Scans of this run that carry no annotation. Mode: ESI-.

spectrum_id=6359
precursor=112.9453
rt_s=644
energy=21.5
mz rel_int
68.994 100

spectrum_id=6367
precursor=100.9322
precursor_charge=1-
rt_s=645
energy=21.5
mz rel_int
99.924 32
100.898 1
100.925 33
100.932 100

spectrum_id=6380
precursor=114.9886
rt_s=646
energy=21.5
mz rel_int
68.994 15
97.930 12
99.924 100

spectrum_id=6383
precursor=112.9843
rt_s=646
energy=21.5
mz rel_int
68.994 100
112.984 8

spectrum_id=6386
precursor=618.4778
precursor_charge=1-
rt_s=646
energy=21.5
mz rel_int
70.034 5
70.038 1
97.015 1
118.899 1
186.011 1
244.194 1
274.970 1
463.025 1
540.068 1
618.477 100

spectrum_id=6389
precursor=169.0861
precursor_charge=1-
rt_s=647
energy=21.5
mz rel_int
68.924 100
71.049 5
77.997 3
95.084 3
97.064 6
108.943 3
125.059 12
125.096 76
169.086 26

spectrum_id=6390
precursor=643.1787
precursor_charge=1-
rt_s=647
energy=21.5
mz rel_int
54.985 5
100.932 18
113.093 4
115.919 42
117.866 5
120.014 5
138.027 5
158.974 100
467.796 5

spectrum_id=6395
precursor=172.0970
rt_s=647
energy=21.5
mz rel_int
111.080 100
113.925 12
114.933 10
172.097 92

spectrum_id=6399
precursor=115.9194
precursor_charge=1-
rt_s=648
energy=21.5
mz rel_int
70.403 2
99.924 12
115.919 100

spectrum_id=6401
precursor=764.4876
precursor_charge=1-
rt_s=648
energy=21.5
mz rel_int
84.946 5
277.217 62
279.233 80
413.209 4
415.224 3
484.246 2
502.257 4
504.275 3
764.487 100

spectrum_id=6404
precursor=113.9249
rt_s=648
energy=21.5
mz rel_int
59.049 1
68.994 52
69.998 51
97.930 12
113.925 100

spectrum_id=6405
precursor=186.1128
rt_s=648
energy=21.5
mz rel_int
115.920 3
125.096 58
127.888 4
130.986 3
139.888 2
141.904 4
142.095 3
142.897 11
158.892 15
186.113 100

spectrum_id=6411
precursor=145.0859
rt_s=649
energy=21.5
mz rel_int
83.049 3
99.924 6
100.932 65
101.059 3
101.932 7
115.919 100
116.920 10
116.927 4
145.086 3

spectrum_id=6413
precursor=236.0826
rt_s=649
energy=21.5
mz rel_int
66.013 12
86.922 12
91.930 17
103.919 37
174.009 27
176.024 86
178.040 100
179.129 13
187.185 12
203.941 24
236.084 24

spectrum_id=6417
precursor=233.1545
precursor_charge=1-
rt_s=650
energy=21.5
mz rel_int
83.048 2
97.064 1
150.070 1
159.065 1
188.942 1
215.814 1
233.154 100

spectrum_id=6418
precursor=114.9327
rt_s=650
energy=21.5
mz rel_int
68.994 18
97.930 10
99.924 74
114.933 100

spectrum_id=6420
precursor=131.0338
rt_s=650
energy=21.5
mz rel_int
65.017 6
83.893 5
85.064 13
87.044 41
98.938 11
99.924 34
113.925 100
131.034 21

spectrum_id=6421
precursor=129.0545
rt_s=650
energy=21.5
mz rel_int
71.105 36
84.984 22
85.028 100
93.019 19
99.924 80
101.023 23
129.054 38

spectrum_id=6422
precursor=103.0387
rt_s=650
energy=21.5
mz rel_int
57.033 100
59.049 21
99.924 21
100.924 53
103.039 31

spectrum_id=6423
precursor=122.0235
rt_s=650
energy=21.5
mz rel_int
91.937 6
94.028 33
100.060 5
122.024 100

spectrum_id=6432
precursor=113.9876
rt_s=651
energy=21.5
mz rel_int
68.994 100
69.998 86
80.927 2
97.930 28
113.988 16

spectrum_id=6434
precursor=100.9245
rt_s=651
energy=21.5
mz rel_int
99.924 37
100.900 1
100.925 39
100.932 100
101.023 1

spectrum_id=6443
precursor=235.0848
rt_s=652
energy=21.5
mz rel_int
57.088 15
71.055 100
90.932 35
102.932 29
103.919 21
128.983 17
145.016 75
146.958 41
173.012 28
202.939 38

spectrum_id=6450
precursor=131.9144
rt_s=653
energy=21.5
mz rel_int
99.924 7
100.932 7
115.919 100

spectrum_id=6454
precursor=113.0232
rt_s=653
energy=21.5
mz rel_int
68.994 100

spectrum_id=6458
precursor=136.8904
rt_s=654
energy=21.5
mz rel_int
93.033 19
131.890 4
136.891 100

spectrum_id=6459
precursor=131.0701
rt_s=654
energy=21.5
mz rel_int
55.924 6
84.036 5
85.064 18
87.044 35
98.938 7
99.924 52
113.925 100
131.070 25

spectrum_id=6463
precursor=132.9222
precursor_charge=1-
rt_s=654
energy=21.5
mz rel_int
100.932 7
115.919 100
116.920 4
132.922 21

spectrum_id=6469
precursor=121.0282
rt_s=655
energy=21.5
mz rel_int
52.995 2
94.028 7
104.981 3
121.028 100

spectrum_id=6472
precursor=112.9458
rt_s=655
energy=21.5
mz rel_int
68.994 100

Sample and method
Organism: Solanum lycopersicum
Instrument: Thermo Q Exactive Plus Orbitrap
Sample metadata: extract: isopropanol/chloroform/methanol lipid extraction; strain: Moneymaker; treatment: control (no waterlogging); method: C30 reversed phase, negative mode; material: roots; chromatography: Reversed phase; Thermo Accucore C30 (150 x 2.1mm,2.6um)
Project: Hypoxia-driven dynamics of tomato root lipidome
